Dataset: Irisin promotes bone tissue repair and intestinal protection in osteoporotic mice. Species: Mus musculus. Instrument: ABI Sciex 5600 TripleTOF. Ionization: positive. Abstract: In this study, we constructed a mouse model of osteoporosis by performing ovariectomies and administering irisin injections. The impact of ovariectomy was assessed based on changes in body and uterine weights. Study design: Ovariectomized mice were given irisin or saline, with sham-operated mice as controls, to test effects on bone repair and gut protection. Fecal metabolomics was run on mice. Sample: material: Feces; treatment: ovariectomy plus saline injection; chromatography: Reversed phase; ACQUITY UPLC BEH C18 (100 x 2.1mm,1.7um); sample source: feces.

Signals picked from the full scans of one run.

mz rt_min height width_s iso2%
103.0545 1.25 1.2e6 3 -
267.1342 1.25 1.1e6 8 -
129.0548 1.25 1.0e6 11 -
426.1975 1.25 1.0e6 3 -
357.1657 1.25 9.6e5 7 -
246.1338 1.26 9.5e6 17 -
241.1549 1.26 8.9e6 10 -
266.1866 1.26 8.2e6 8 -
314.1236 1.26 4.5e6 11 -
285.1811 1.26 2.4e6 7 -
202.6234 1.26 1.2e6 6 -
321.2023 1.26 1.2e6 8 -
303.1663 1.26 1.1e6 3 -
142.0975 1.27 9.9e6 5 -
172.1082 1.27 4.3e6 5 -
202.1075 1.27 2.4e6 13 -
160.1444 1.27 2.3e6 5 -
236.1495 1.27 2.2e6 6 -
142.0863 1.27 2.0e6 11 -
232.1293 1.27 1.9e6 7 -
194.1392 1.27 1.7e6 7 -
98.0605 1.27 1.4e6 24 -
99.5315 1.27 1.1e6 7 -
159.1493 1.28 1.0e7 5 -
164.0567 1.28 1.7e6 4 -
301.2236 1.28 1.4e6 4 -
331.1979 1.28 1.4e6 7 -
332.1820 1.28 1.1e6 5 -
124.0758 1.28 9.8e5 6 -
158.0812 1.29 5.7e6 8 -
257.1497 1.29 3.2e6 7 -
226.1188 1.30 7.2e6 5 -
221.0921 1.30 2.8e6 5 -
202.1438 1.30 2.5e6 7 -
315.1918 1.30 2.0e6 10 -
107.5996 1.30 1.8e6 3 -
346.0915 1.30 1.8e6 5 -
261.2005 1.30 1.7e6 7 -
275.1603 1.30 1.6e6 15 -
276.1560 1.30 1.3e6 5 -
